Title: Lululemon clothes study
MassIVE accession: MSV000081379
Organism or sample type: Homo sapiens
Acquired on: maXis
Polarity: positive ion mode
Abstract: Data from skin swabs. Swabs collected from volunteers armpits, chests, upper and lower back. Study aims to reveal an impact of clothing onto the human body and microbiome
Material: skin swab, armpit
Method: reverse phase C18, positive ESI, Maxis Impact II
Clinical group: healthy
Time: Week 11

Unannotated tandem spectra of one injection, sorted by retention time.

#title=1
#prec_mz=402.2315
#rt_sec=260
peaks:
400.3047 | 999; 402.2352 | 642; 151.0729 | 339; 181.0819 | 339
193.1221 | 312; 315.2020 | 312; 229.1426 | 303; 94.0299 | 294
181.1034 | 294; 189.1082 | 294; 386.1770 | 294; 161.9993 | 285
175.1157 | 285; 182.1071 | 285; 217.1931 | 285; 323.1822 | 285
384.2539 | 277; 101.0603 | 268; 165.1474 | 268; 167.1038 | 259
365.2333 | 259; 400.4897 | 259; 145.0899 | 250; 145.1066 | 250
196.1600 | 250; 243.1044 | 250; 327.2296 | 250; 383.2019 | 250

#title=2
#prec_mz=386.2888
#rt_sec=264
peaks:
386.2889 | 999; 384.2729 | 333; 367.2561 | 323; 85.0287 | 298
203.1412 | 253; 110.1079 | 239; 312.2219 | 209; 351.2589 | 209
307.2032 | 189; 178.1649 | 184; 205.0901 | 184; 143.1107 | 179
162.0198 | 174; 343.1916 | 174; 210.1923 | 154; 249.1533 | 154
125.0981 | 149; 179.2031 | 149; 210.1115 | 149; 175.1133 | 144
218.0806 | 144; 237.0723 | 144; 244.1492 | 144; 351.0947 | 144
97.0628 | 139; 99.0455 | 139; 309.2100 | 139; 353.1724 | 139

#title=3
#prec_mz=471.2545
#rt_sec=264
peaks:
471.2512 | 999; 469.2403 | 402; 357.1463 | 389; 261.1030 | 303
358.1444 | 262; 275.1983 | 253; 249.1470 | 249; 119.0869 | 235
325.1808 | 230; 173.1345 | 194; 189.0986 | 172; 140.0421 | 167
233.0950 | 167; 254.1519 | 163; 145.0733 | 158; 207.1469 | 158
137.0931 | 154; 199.0773 | 154; 234.1053 | 154; 469.3124 | 154
116.0059 | 149; 123.0794 | 149; 125.0936 | 149; 188.0731 | 149
435.2399 | 149; 197.1405 | 145; 230.0934 | 145; 427.1513 | 145

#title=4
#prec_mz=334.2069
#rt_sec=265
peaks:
334.2030 | 999; 317.1812 | 363; 277.1265 | 267; 209.0828 | 240
332.7007 | 240; 163.1427 | 233; 332.1669 | 233; 150.0668 | 226
237.1558 | 226; 151.0638 | 212; 108.0919 | 205; 167.0705 | 205
174.0665 | 205; 109.1129 | 198; 111.1170 | 198; 112.0868 | 192
149.0572 | 192; 305.1030 | 192; 173.0958 | 185; 177.1648 | 185
279.2289 | 178; 318.1768 | 178; 196.1720 | 171; 273.0440 | 171
315.1397 | 171; 122.0326 | 164; 123.0533 | 164; 195.1775 | 164

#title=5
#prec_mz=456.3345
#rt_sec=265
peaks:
456.3306 | 999; 123.1151 | 404; 441.2556 | 328; 151.0760 | 297
243.1459 | 290; 114.0924 | 275; 184.0706 | 267; 236.0745 | 252
403.2181 | 252; 95.0838 | 244; 97.0631 | 244; 163.1077 | 244
454.3106 | 244; 133.1008 | 236; 179.1504 | 236; 204.1223 | 229
138.1331 | 221; 141.0933 | 221; 299.1252 | 221; 219.0794 | 214
327.2150 | 214; 395.3193 | 214; 437.3003 | 214; 454.3626 | 214
229.1436 | 206; 313.1984 | 206; 438.2628 | 206; 292.0789 | 198

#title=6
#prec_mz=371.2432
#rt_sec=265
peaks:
155.1046 | 999; 216.1227 | 999; 110.1054 | 672; 162.0913 | 655
277.1629 | 639; 137.0679 | 622; 296.1567 | 606; 95.0838 | 590
369.2902 | 590; 269.1094 | 557; 152.1230 | 524; 163.1605 | 524
217.1618 | 524; 151.1029 | 508; 338.2412 | 508; 99.0449 | 491
139.0545 | 475; 147.1197 | 475; 193.1601 | 475; 211.1669 | 475
223.1631 | 475; 109.1025 | 442; 121.0972 | 442; 310.2028 | 442
141.0578 | 426; 183.1733 | 426; 184.0750 | 426; 211.1295 | 426

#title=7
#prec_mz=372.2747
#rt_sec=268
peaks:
372.2742 | 999; 95.0807 | 250; 184.0767 | 238; 370.2289 | 221
261.2140 | 204; 151.1492 | 199; 129.0922 | 193; 171.0761 | 193
329.1282 | 193; 175.1136 | 187; 170.1662 | 182; 185.1327 | 182
177.0532 | 176; 179.1555 | 176; 232.1405 | 176; 319.2286 | 176
161.1279 | 170; 169.1514 | 170; 279.2352 | 170; 327.2162 | 170
111.0811 | 165; 151.0733 | 165; 251.2011 | 165; 337.2745 | 165
123.0438 | 159; 169.1255 | 159; 339.1863 | 159; 197.1548 | 153

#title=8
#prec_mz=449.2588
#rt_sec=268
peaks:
449.2624 | 999; 193.1156 | 462; 184.0704 | 293; 431.2379 | 269
432.2526 | 250; 178.1307 | 244; 447.2679 | 244; 143.0847 | 237
291.2078 | 237; 421.2294 | 237; 156.1129 | 225; 189.1236 | 225
163.1094 | 219; 447.2475 | 219; 109.0928 | 206; 199.1479 | 206
412.2935 | 206; 281.1920 | 200; 124.0758 | 194; 157.1298 | 194
184.0990 | 194; 141.0836 | 187; 179.1182 | 187; 184.1477 | 187
204.9765 | 187; 227.1340 | 187; 447.7560 | 187; 266.1346 | 181

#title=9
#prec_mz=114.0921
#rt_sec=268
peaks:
114.0921 | 999; 114.1284 | 181

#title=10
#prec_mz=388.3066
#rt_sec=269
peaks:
388.3071 | 999; 386.2867 | 252; 371.2367 | 182; 85.0281 | 165
229.1462 | 156; 351.6626 | 156; 311.2202 | 148; 109.1023 | 143
111.0811 | 139; 162.0226 | 139; 168.0808 | 139; 178.0695 | 139
312.0112 | 139; 233.1215 | 135; 233.0789 | 130; 241.1312 | 130
323.1688 | 130; 91.0551 | 126; 229.0317 | 126; 231.0463 | 126
355.1893 | 122; 99.0447 | 117; 179.1794 | 117; 251.1506 | 117
157.0499 | 113; 305.0851 | 113; 146.0201 | 109; 357.1286 | 109

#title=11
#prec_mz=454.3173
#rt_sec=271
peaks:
454.3160 | 999; 85.0316 | 126; 439.2507 | 110; 265.1739 | 90
99.0815 | 87; 211.1639 | 87; 452.2658 | 87; 95.0856 | 85
118.0830 | 85; 119.0881 | 85; 107.0845 | 83; 270.1641 | 83
452.3002 | 83; 82.0665 | 80; 176.1534 | 78; 246.2107 | 78
133.1060 | 76; 226.1386 | 76; 440.2238 | 76; 157.0849 | 73
117.0724 | 71; 177.1207 | 71; 206.1357 | 71; 227.1340 | 71
252.1890 | 71; 451.2223 | 71; 220.1356 | 69; 91.0551 | 67

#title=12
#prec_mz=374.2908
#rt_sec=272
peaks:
374.2880 | 999; 85.0300 | 139; 372.2856 | 93; 355.1880 | 68
217.1762 | 67; 283.1591 | 67; 265.0853 | 62; 359.2582 | 60
297.2133 | 59; 169.0815 | 57; 297.2437 | 55; 370.2574 | 54
273.1490 | 52; 145.0951 | 51; 169.1126 | 49; 283.2361 | 49
215.1121 | 47; 334.1074 | 47; 355.2570 | 46; 356.2712 | 46
137.1330 | 44; 139.1131 | 44; 145.0510 | 44; 162.1190 | 44
195.1717 | 44; 239.2147 | 44; 113.0629 | 42; 226.1536 | 42

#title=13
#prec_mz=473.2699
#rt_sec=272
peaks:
473.2705 | 999; 470.2948 | 191; 283.1524 | 142; 295.2270 | 134
370.2446 | 130; 456.2428 | 128; 162.0234 | 126; 439.2378 | 126
471.2898 | 112; 135.1168 | 106; 157.0999 | 86; 457.2513 | 86
455.2585 | 82; 412.0631 | 78; 116.0039 | 76; 453.2594 | 76
263.1380 | 74; 471.2240 | 74; 83.0889 | 68; 179.0846 | 68
109.0611 | 66; 125.0961 | 66; 189.1203 | 66; 322.1709 | 66
133.1029 | 64; 171.0657 | 64; 203.1444 | 64; 241.1912 | 64

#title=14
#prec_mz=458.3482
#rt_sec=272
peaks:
458.3488 | 999; 227.1295 | 319; 414.2733 | 276; 283.1585 | 200
288.1573 | 200; 180.0950 | 196; 439.1757 | 191; 145.0519 | 183
233.0799 | 162; 253.0985 | 162; 299.0490 | 153; 307.1933 | 153
145.1047 | 149; 439.2369 | 145; 177.0903 | 140; 275.1240 | 140
441.2712 | 140; 132.0916 | 136; 137.0934 | 136; 184.0747 | 136
453.1916 | 136; 131.0842 | 132; 175.0899 | 132; 217.1938 | 132
209.1027 | 128; 437.2289 | 123; 85.0096 | 119; 257.0424 | 119

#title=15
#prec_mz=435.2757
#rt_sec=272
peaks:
435.2718 | 999; 433.2656 | 193; 417.2387 | 105; 125.0857 | 84
241.0787 | 84; 411.7196 | 79; 433.3299 | 79; 272.1723 | 77
184.1072 | 75; 306.2098 | 75; 417.2644 | 75; 173.1532 | 73
373.1677 | 73; 169.0971 | 71; 171.1022 | 71; 133.0501 | 69
187.1215 | 66; 158.0974 | 64; 232.1678 | 62; 145.0615 | 60
209.1171 | 60; 433.7191 | 60; 195.0410 | 58; 227.0920 | 58
357.2755 | 58; 209.0941 | 56; 256.1141 | 56; 261.1679 | 56

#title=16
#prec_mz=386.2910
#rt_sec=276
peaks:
386.2911 | 999; 85.0282 | 125; 327.2194 | 73; 207.1664 | 59
267.1917 | 57; 209.1904 | 52; 337.1174 | 52; 130.1625 | 46
99.0448 | 42; 165.0661 | 42; 145.0515 | 39; 183.1050 | 38
189.1673 | 37; 123.1106 | 36; 195.1078 | 36; 270.1720 | 36
180.2127 | 35; 183.1727 | 35; 333.2309 | 34; 145.1048 | 33
367.1906 | 33; 123.0841 | 32; 157.0525 | 32; 193.0935 | 32
256.1269 | 32; 126.0557 | 31; 156.0931 | 31; 162.1089 | 31

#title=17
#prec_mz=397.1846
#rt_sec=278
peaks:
397.1821 | 999; 127.1157 | 108; 191.1450 | 106; 379.1682 | 106
377.2690 | 99; 129.0621 | 96; 94.0748 | 91; 301.2508 | 87
241.2012 | 82; 178.1709 | 79; 227.1254 | 75; 280.1923 | 72
301.2093 | 72; 189.1294 | 70; 325.1866 | 70; 104.1064 | 67
175.1514 | 67; 177.0562 | 67; 228.1440 | 67; 179.1052 | 65
110.0594 | 63; 125.0941 | 63; 189.1705 | 63; 281.1959 | 63
286.2005 | 63; 295.2232 | 63; 361.1752 | 63; 196.1359 | 60

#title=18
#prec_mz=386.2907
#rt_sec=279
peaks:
386.2910 | 999; 139.0571 | 142; 272.1929 | 142; 167.1069 | 134
179.0601 | 134; 85.0300 | 130; 144.0874 | 126; 193.1134 | 126
113.0611 | 122; 334.2177 | 122; 165.0921 | 118; 214.1237 | 118
97.1084 | 114; 253.1246 | 114; 144.1065 | 106; 245.1347 | 106
155.1049 | 102; 165.1617 | 102; 241.2279 | 102; 269.2145 | 102
231.1773 | 98; 310.2104 | 98; 351.2158 | 98; 173.0699 | 94
175.1141 | 94; 209.1955 | 94; 223.1099 | 94; 371.2325 | 94

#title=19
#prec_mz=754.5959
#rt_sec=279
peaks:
240.2330 | 999; 343.2928 | 518; 241.2358 | 481; 412.3116 | 470
414.3174 | 331; 344.3014 | 272; 751.3994 | 214; 322.1004 | 192
131.0846 | 187; 273.1564 | 187; 412.2059 | 182; 345.2994 | 176
239.1292 | 171; 456.3058 | 171; 283.1097 | 166; 292.2257 | 160
582.1582 | 160; 590.2972 | 160; 173.1354 | 155; 202.0877 | 155
287.1787 | 155; 290.1765 | 155; 345.2624 | 155; 157.1017 | 150
209.1379 | 150; 219.0739 | 150; 365.2773 | 150; 496.1889 | 150

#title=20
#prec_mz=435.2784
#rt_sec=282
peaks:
435.2747 | 999; 433.2636 | 375; 227.1309 | 282; 139.0510 | 133
217.1998 | 111; 149.1751 | 103; 181.0868 | 103; 419.2524 | 100
122.0281 | 95; 361.2354 | 92; 191.1090 | 84; 306.2971 | 84
229.1448 | 81; 285.0827 | 81; 335.1787 | 81; 114.0987 | 79
169.1076 | 79; 175.1559 | 79; 277.0964 | 79; 91.0533 | 76
209.1144 | 76; 259.2054 | 76; 275.1473 | 76; 278.2114 | 76
417.2379 | 76; 113.0608 | 73; 133.0709 | 73; 240.1769 | 73

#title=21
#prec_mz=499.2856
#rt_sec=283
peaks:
499.2826 | 999; 171.1172 | 201; 482.2542 | 137; 303.2317 | 129
481.2857 | 114; 163.0255 | 107; 205.1590 | 105; 481.2777 | 103
396.2527 | 99; 179.0516 | 86; 497.2691 | 79; 246.1640 | 75
406.2408 | 75; 465.2785 | 73; 83.0853 | 71; 141.1049 | 71
161.1302 | 71; 184.0802 | 71; 109.1003 | 69; 339.1717 | 69
203.1456 | 67; 195.1022 | 66; 233.0517 | 66; 235.1633 | 66
119.0849 | 64; 135.1178 | 64; 171.1439 | 64; 127.0773 | 62

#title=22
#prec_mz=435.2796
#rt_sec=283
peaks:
435.2762 | 999; 433.2535 | 420; 139.0498 | 324; 417.2643 | 229
191.1447 | 197; 265.1383 | 186; 93.0586 | 181; 273.1688 | 181
93.0639 | 175; 158.0774 | 175; 183.1061 | 175; 222.1257 | 175
113.0565 | 170; 181.1254 | 170; 229.1433 | 165; 233.9616 | 165
433.2894 | 165; 169.0997 | 159; 185.1273 | 159; 372.2489 | 159
155.1094 | 154; 159.1157 | 154; 122.0456 | 149; 220.9934 | 149
237.1556 | 149; 417.3104 | 144; 291.1603 | 138; 400.2240 | 138

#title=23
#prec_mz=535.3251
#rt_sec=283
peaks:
535.3221 | 999; 184.0734 | 671; 195.9599 | 416; 519.3311 | 394
533.3187 | 350; 517.2966 | 343; 267.1558 | 314; 419.2369 | 299
501.3020 | 292; 228.1286 | 284; 109.1024 | 270; 291.1841 | 255
319.1528 | 255; 86.1001 | 248; 333.2163 | 248; 361.2427 | 248
309.1686 | 226; 340.6992 | 226; 437.1748 | 226; 162.0227 | 219
347.2105 | 219; 357.0197 | 219; 476.2402 | 219; 487.1089 | 219
229.0770 | 211; 265.1415 | 211; 514.1037 | 211; 181.0209 | 204

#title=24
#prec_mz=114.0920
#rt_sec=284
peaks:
114.0925 | 999; 79.7308 | 157

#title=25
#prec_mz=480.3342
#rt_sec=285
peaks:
480.3315 | 999; 119.0849 | 58; 173.1295 | 48; 201.1652 | 48
93.0699 | 46; 187.1151 | 46; 427.1931 | 42; 139.0872 | 41
275.1252 | 41; 117.0702 | 40; 161.1306 | 40; 477.3173 | 39
159.1181 | 38; 478.3127 | 38; 273.1851 | 37; 124.1090 | 34
353.1767 | 34; 171.1177 | 33; 117.9207 | 32; 203.1327 | 32
249.1693 | 32; 283.2092 | 32; 99.0811 | 31; 161.0860 | 31
239.1376 | 31; 443.2815 | 31; 195.0520 | 30; 205.1606 | 30

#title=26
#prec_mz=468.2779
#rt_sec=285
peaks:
468.2785 | 999; 414.2957 | 602; 415.3002 | 465; 453.2470 | 429
233.1558 | 401; 227.1283 | 392; 432.3095 | 342; 329.2469 | 301
450.3276 | 283; 466.3106 | 274; 159.0829 | 255; 177.0903 | 237
229.1525 | 233; 347.2540 | 233; 453.3186 | 219; 121.1014 | 205
184.1152 | 192; 451.3224 | 192; 300.6973 | 187; 451.2645 | 187
175.1096 | 182; 340.2741 | 182; 460.2904 | 182; 119.0856 | 178
339.2610 | 178; 173.1243 | 169; 147.1146 | 164; 137.1342 | 160

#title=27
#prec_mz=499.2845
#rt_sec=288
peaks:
499.2814 | 999; 163.1079 | 532; 267.1607 | 450; 385.1856 | 442
171.1180 | 385; 222.1557 | 336; 481.2874 | 336; 107.0467 | 319
380.9913 | 319; 408.2632 | 311; 99.0826 | 303; 116.0213 | 270
184.0750 | 270; 216.1329 | 270; 174.1375 | 262; 183.0659 | 262
365.1865 | 262; 253.1844 | 254; 300.1697 | 254; 360.2370 | 254
365.2398 | 254; 143.1064 | 246; 151.1127 | 246; 155.1119 | 246
113.0884 | 237; 160.0089 | 237; 189.1102 | 237; 291.1878 | 237

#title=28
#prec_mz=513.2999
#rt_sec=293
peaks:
513.2998 | 999; 317.2484 | 260; 175.1467 | 241; 271.2487 | 203
116.0194 | 162; 147.1173 | 160; 299.2320 | 146; 337.1616 | 138
162.0220 | 119; 269.1443 | 116; 245.1561 | 111; 113.0948 | 108
497.2741 | 108; 173.0355 | 106; 375.2408 | 103; 393.2536 | 103
495.2856 | 103; 220.0887 | 100; 251.0090 | 100; 185.0652 | 97
410.2697 | 97; 137.1358 | 95; 301.2722 | 95; 462.2704 | 95
125.0606 | 92; 154.9335 | 92; 155.1468 | 92; 176.1498 | 92

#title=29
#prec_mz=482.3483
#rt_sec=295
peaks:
482.3469 | 999; 195.1136 | 336; 463.3085 | 336; 480.2391 | 336
123.1174 | 327; 245.2092 | 302; 338.1608 | 302; 179.1078 | 285
190.1194 | 285; 124.0760 | 277; 181.1257 | 277; 445.3034 | 277
249.1856 | 269; 266.1416 | 269; 464.3249 | 269; 189.1239 | 260
280.2383 | 260; 121.0994 | 252; 406.1066 | 252; 163.1173 | 243
203.1817 | 243; 221.1921 | 243; 227.1794 | 243; 318.1911 | 243
370.1891 | 243; 405.2643 | 243; 145.1050 | 235; 147.0787 | 235

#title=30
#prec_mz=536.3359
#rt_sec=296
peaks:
536.3334 | 999; 184.0748 | 580; 534.3272 | 317; 230.2464 | 305
104.1066 | 299; 223.1389 | 239; 133.0638 | 221; 414.1961 | 215
171.0969 | 203; 209.2092 | 203; 97.1041 | 197; 204.1418 | 197
247.2054 | 197; 297.1578 | 191; 308.1328 | 191; 333.1761 | 191
476.2693 | 191; 181.0476 | 185; 500.3079 | 185; 533.3115 | 185
344.2664 | 180; 149.1360 | 174; 211.1320 | 174; 259.1570 | 174
351.0877 | 174; 394.2305 | 174; 501.0253 | 174; 191.1033 | 168

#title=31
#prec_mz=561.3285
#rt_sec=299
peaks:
355.2122 | 999; 245.1390 | 954; 525.3035 | 931; 373.2260 | 901
213.1128 | 601; 388.2472 | 586; 543.3127 | 571; 227.1311 | 563
415.2334 | 481; 189.1136 | 473; 401.2153 | 458; 184.0709 | 443
387.2451 | 390; 416.2399 | 376; 374.2304 | 330; 230.2467 | 315
505.2978 | 315; 127.1132 | 308; 345.2020 | 308; 369.2236 | 300
153.0906 | 293; 525.2553 | 293; 544.3282 | 293; 526.3205 | 278
139.0801 | 270; 185.1083 | 263; 232.1205 | 263; 402.2214 | 263

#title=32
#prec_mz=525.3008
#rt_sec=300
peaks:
525.2983 | 999; 404.2552 | 100; 187.1480 | 87; 508.2715 | 87
162.0213 | 66; 173.1351 | 66; 133.0986 | 65; 507.2906 | 65
197.1337 | 63; 91.0555 | 61; 141.1277 | 60; 330.2502 | 60
197.0695 | 56; 141.0379 | 55; 147.1086 | 53; 135.0790 | 52
159.1147 | 51; 422.2736 | 51; 127.1086 | 47; 144.0114 | 47
171.1147 | 47; 471.3532 | 46; 145.1058 | 45; 383.2365 | 44
433.2486 | 44; 211.1752 | 42; 311.2351 | 42; 350.2148 | 42

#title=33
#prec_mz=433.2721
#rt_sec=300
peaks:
433.2740 | 999; 237.2188 | 456; 431.2547 | 406; 298.1333 | 285
416.2461 | 280; 110.0737 | 214; 184.0691 | 209; 231.2490 | 198
295.2211 | 198; 163.1474 | 192; 200.1015 | 181; 396.2692 | 181
415.2618 | 181; 85.0646 | 176; 111.1167 | 176; 164.0134 | 176
226.1593 | 176; 155.1215 | 170; 203.0590 | 170; 148.1308 | 165
164.0388 | 165; 263.1603 | 165; 297.1289 | 165; 135.1207 | 159
219.1525 | 159; 219.2148 | 159; 221.1589 | 159; 229.1279 | 159

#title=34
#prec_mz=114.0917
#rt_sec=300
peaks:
114.0916 | 999; 114.0602 | 117

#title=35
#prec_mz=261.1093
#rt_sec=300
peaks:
261.1097 | 999; 243.1328 | 244; 101.0505 | 228; 227.1607 | 228
135.1184 | 205; 243.1732 | 181; 242.0689 | 157; 205.1273 | 126
217.1553 | 94

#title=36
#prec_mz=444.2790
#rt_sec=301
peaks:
444.2786 | 999; 442.3531 | 757; 173.1295 | 327; 428.2516 | 269
425.2484 | 215; 189.1611 | 206; 323.2466 | 206; 85.0297 | 166
427.2642 | 166; 95.0875 | 161; 165.1350 | 157; 157.0324 | 152
97.0596 | 148; 123.1215 | 148; 139.0550 | 148; 149.0971 | 148
305.2600 | 148; 99.0804 | 143; 137.1306 | 143; 185.0776 | 143
230.2509 | 143; 244.1869 | 143; 429.2165 | 143; 438.2615 | 143
95.0545 | 139; 317.2391 | 139; 413.1795 | 139; 131.0819 | 134

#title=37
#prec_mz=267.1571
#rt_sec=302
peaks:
267.1541 | 999; 81.0700 | 280; 177.1088 | 263; 251.1772 | 245
231.1371 | 237; 265.1381 | 237; 249.1473 | 210; 248.2084 | 175
249.1806 | 166

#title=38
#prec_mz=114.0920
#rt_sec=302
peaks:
114.0913 | 999; 89.7071 | 153

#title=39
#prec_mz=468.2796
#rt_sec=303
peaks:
468.2798 | 999; 466.3535 | 234; 227.1239 | 158; 123.1174 | 152
314.1366 | 129; 141.0331 | 126; 269.2337 | 126; 142.0577 | 117
203.1454 | 117; 275.1377 | 117; 213.1192 | 114; 184.0750 | 105
241.1966 | 105; 451.2679 | 105; 203.1135 | 103; 223.1524 | 103
121.0665 | 100; 153.0972 | 100; 197.1298 | 100; 150.0546 | 97
291.1777 | 94; 189.1239 | 91; 213.1628 | 91; 215.1825 | 91
231.1758 | 91; 466.2579 | 91; 163.1555 | 88; 169.0870 | 88

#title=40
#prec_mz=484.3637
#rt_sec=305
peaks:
484.3648 | 999; 281.2483 | 175; 85.0284 | 171; 145.0503 | 115
99.0814 | 88; 245.2271 | 85; 81.0711 | 70; 161.0993 | 47
233.0859 | 46; 207.1724 | 41; 95.0861 | 41; 130.0516 | 41
144.0935 | 38; 305.2516 | 38; 125.0963 | 35; 263.1712 | 33
282.2491 | 33; 133.1020 | 33; 130.0856 | 31; 139.1441 | 30
163.1481 | 28; 185.1117 | 28; 231.1259 | 28; 239.0958 | 28
241.1383 | 28; 246.2341 | 28; 308.2866 | 28; 105.0352 | 27

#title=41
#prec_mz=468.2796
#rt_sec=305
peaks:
468.2787 | 999; 123.1176 | 311; 171.1158 | 208; 405.2509 | 199
86.0283 | 195; 209.1227 | 173; 185.1333 | 164; 199.1121 | 164
455.2020 | 164; 182.1056 | 156; 201.1546 | 156; 371.1482 | 156
120.0900 | 147; 156.1384 | 147; 181.1501 | 147; 231.1350 | 147
460.7366 | 147; 294.2310 | 143; 424.2732 | 143; 165.1166 | 138
169.0977 | 138; 203.1026 | 138; 402.6953 | 138; 413.2580 | 138
466.3507 | 138; 110.0763 | 134; 159.0559 | 134; 163.1532 | 134

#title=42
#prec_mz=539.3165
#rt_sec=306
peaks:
539.3154 | 999; 233.1551 | 358; 133.1030 | 255; 505.3544 | 245
537.3376 | 245; 147.1180 | 240; 521.3206 | 225; 177.1063 | 211
155.0524 | 206; 417.2296 | 201; 264.1826 | 196; 181.1067 | 191
522.2958 | 191; 147.0906 | 181; 236.1569 | 181; 231.1373 | 176
227.1101 | 171; 239.0916 | 171; 99.0796 | 162; 111.0266 | 162
141.1263 | 162; 297.1374 | 162; 537.2717 | 162; 222.1852 | 157
352.2008 | 157; 337.2088 | 152; 500.5978 | 152; 100.0841 | 147

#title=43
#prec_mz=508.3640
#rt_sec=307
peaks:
508.3650 | 999; 506.3473 | 220; 173.1351 | 202; 133.0993 | 177
317.1703 | 174; 505.3482 | 166; 506.2978 | 149; 131.0478 | 128
281.1888 | 128; 338.1164 | 128; 185.0921 | 124; 203.1956 | 124
269.2247 | 124; 305.2349 | 124; 91.0524 | 120; 209.1172 | 117
213.1597 | 117; 255.0444 | 117; 175.1137 | 113; 181.0504 | 113
257.0967 | 113; 458.3062 | 113; 145.1024 | 110; 193.0797 | 110
233.0700 | 110; 347.1883 | 110; 105.0696 | 106; 317.2287 | 106

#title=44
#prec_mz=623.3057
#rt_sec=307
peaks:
623.3037 | 999; 621.3166 | 234; 435.2027 | 214; 123.0399 | 157
239.1779 | 153; 472.2408 | 153; 359.2357 | 145; 330.0069 | 142
621.3642 | 142; 191.0855 | 138; 174.0927 | 134; 218.0488 | 134
301.0948 | 119; 405.2303 | 119; 115.0707 | 115; 140.0919 | 115
165.0789 | 115; 275.1274 | 115; 579.2820 | 115; 199.0722 | 111
209.0806 | 111; 285.2037 | 111; 381.1871 | 111; 301.1743 | 107
419.2741 | 107; 239.0978 | 103; 243.1146 | 103; 365.1747 | 103

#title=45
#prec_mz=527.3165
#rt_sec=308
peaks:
527.3171 | 999; 313.2503 | 165; 162.0228 | 151; 525.3088 | 131
233.1856 | 128; 99.0782 | 120; 199.1460 | 117; 327.2442 | 117
406.2881 | 117; 509.3112 | 117; 117.0786 | 114; 424.2875 | 114
95.0841 | 111; 133.1006 | 111; 113.0329 | 105; 147.1192 | 102
204.1443 | 100; 169.1252 | 97; 189.1642 | 97; 221.1409 | 97
252.1199 | 97; 318.2502 | 97; 175.1553 | 94; 217.1257 | 94
308.2056 | 94; 378.1576 | 94; 331.2644 | 91; 411.2581 | 91

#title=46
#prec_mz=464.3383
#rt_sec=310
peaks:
464.3384 | 999; 85.0335 | 88; 462.3164 | 80; 189.1246 | 78
149.0974 | 67; 121.0621 | 60; 243.1459 | 54; 161.1376 | 51
99.0794 | 46; 217.1618 | 45; 276.1328 | 45; 165.0918 | 44
213.1162 | 44; 188.1173 | 42; 105.0669 | 41; 163.1605 | 41
176.1140 | 41; 182.1186 | 41; 197.1467 | 41; 361.1485 | 41
119.0807 | 40; 91.0571 | 39; 171.1147 | 39; 223.2047 | 39
280.1815 | 39; 157.1225 | 37; 160.9928 | 37; 207.1407 | 37

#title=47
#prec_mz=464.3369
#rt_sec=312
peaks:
464.3353 | 999; 85.0292 | 202; 447.2782 | 139; 152.0664 | 136
427.7289 | 133; 93.0711 | 126; 105.0671 | 123; 270.1918 | 123
385.1578 | 116; 447.3477 | 113; 157.1025 | 106; 169.1283 | 106
220.1890 | 100; 293.1654 | 96; 419.3069 | 96; 163.1107 | 93
447.1456 | 93; 95.0896 | 90; 198.1938 | 90; 273.1689 | 90
375.2329 | 90; 411.2877 | 90; 446.2322 | 90; 173.1297 | 86
205.1506 | 86; 296.2252 | 86; 339.1793 | 86; 462.3203 | 86

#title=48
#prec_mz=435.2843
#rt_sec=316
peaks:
435.2839 | 999; 417.2794 | 490; 121.0384 | 228; 418.2750 | 149
129.0921 | 139; 137.0956 | 132; 167.1121 | 129; 155.0844 | 126
175.0995 | 126; 357.2715 | 122; 211.1290 | 119; 161.1290 | 112
309.2664 | 112; 315.2416 | 109; 380.1941 | 109; 433.2552 | 109
107.0795 | 106; 121.0619 | 106; 269.1742 | 106; 227.1758 | 99
235.2058 | 96; 243.2106 | 96; 412.2569 | 96; 125.0203 | 89
420.2896 | 89; 116.0146 | 86; 159.1180 | 86; 185.0702 | 86

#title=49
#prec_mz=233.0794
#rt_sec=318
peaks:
233.0793 | 999; 217.1293 | 209; 190.1603 | 158

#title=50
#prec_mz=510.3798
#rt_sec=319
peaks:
510.3799 | 999; 317.0913 | 118; 149.0969 | 108; 412.2059 | 105
171.1158 | 100; 209.0717 | 97; 387.1271 | 97; 140.0546 | 95
199.1542 | 92; 233.0858 | 92; 258.0147 | 92; 422.2164 | 90
444.3842 | 87; 341.1966 | 82; 181.0724 | 79; 261.1591 | 79
284.2199 | 79; 285.2461 | 79; 311.1792 | 79; 321.0719 | 79
135.1097 | 77; 187.1453 | 77; 192.1157 | 77; 250.1898 | 74
477.3321 | 74; 198.1213 | 72; 294.0909 | 72; 307.2626 | 72

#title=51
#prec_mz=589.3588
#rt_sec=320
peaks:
401.2567 | 999; 429.2471 | 657; 571.3510 | 465; 553.3303 | 459
259.1578 | 410; 411.2372 | 329; 227.1291 | 322; 551.3303 | 322
189.1125 | 308; 241.1418 | 280; 245.1409 | 280; 436.2187 | 274
569.3591 | 267; 587.3468 | 260; 427.2067 | 246; 572.3536 | 246
98.1039 | 240; 175.0982 | 233; 367.2067 | 233; 273.2418 | 226
231.1227 | 219; 260.2072 | 219; 339.2458 | 219; 123.0856 | 212
179.0307 | 212; 249.1638 | 212; 281.1393 | 212; 373.2456 | 212
